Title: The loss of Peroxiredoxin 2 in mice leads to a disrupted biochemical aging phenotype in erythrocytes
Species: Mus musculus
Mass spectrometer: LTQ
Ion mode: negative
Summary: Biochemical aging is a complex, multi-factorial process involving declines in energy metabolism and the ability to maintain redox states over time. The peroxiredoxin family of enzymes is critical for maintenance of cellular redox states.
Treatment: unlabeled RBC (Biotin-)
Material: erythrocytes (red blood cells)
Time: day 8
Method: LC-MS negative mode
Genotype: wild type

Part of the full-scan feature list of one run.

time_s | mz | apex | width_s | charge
345 | 654.1 | 5.6e3 | 4 | -
345 | 582.4 | 4.6e3 | 2 | -
345 | 545.5 | 4.3e3 | 7 | -
345 | 869.9 | 4.2e3 | 3 | -
345 | 734.8 | 3.4e3 | 4 | -
345 | 606.8 | 3.3e3 | 4 | -
345 | 398.8 | 1.6e4 | 3 | -
345 | 838.5 | 1.3e4 | 10 | 1
345 | 617.9 | 1.2e4 | 3 | -
345 | 450.4 | 9.1e3 | 1 | -
345 | 567.8 | 8.4e3 | 3 | -
345 | 314.2 | 7.9e3 | 2 | -
345 | 375.2 | 7.2e3 | 9 | -
345 | 100.2 | 6.8e3 | 19 | -
345 | 613.5 | 4.5e3 | 4 | -
345 | 337.3 | 4.4e3 | 5 | -
345 | 668.4 | 4.0e3 | 6 | -
345 | 863.3 | 3.7e3 | 2 | -
345 | 500.8 | 3.3e3 | 4 | -
346 | 244.2 | 1.2e4 | 9 | -
346 | 497.5 | 1.0e4 | 3 | -
346 | 806.2 | 1.0e4 | 7 | -
346 | 611.2 | 8.4e3 | 3 | -
346 | 354.7 | 8.4e3 | 4 | -
346 | 451.6 | 7.6e3 | 4 | -
346 | 805.2 | 6.5e3 | 2 | -
346 | 903.6 | 6.5e3 | 2 | 1
346 | 443.4 | 5.4e3 | 8 | -
346 | 688.5 | 4.8e3 | 5 | -
346 | 687.3 | 4.6e3 | 4 | -
346 | 887.1 | 1.3e4 | 4 | -
346 | 862.9 | 1.0e4 | 10 | -
346 | 653.0 | 1.0e4 | 7 | -
346 | 690.4 | 8.7e3 | 2 | -
346 | 341.4 | 8.6e3 | 2 | -
346 | 871.0 | 6.7e3 | 4 | -
346 | 431.5 | 6.3e3 | 5 | -
346 | 363.2 | 5.6e3 | 3 | -
346 | 439.4 | 5.6e3 | 26 | -
346 | 591.6 | 4.3e3 | 8 | -
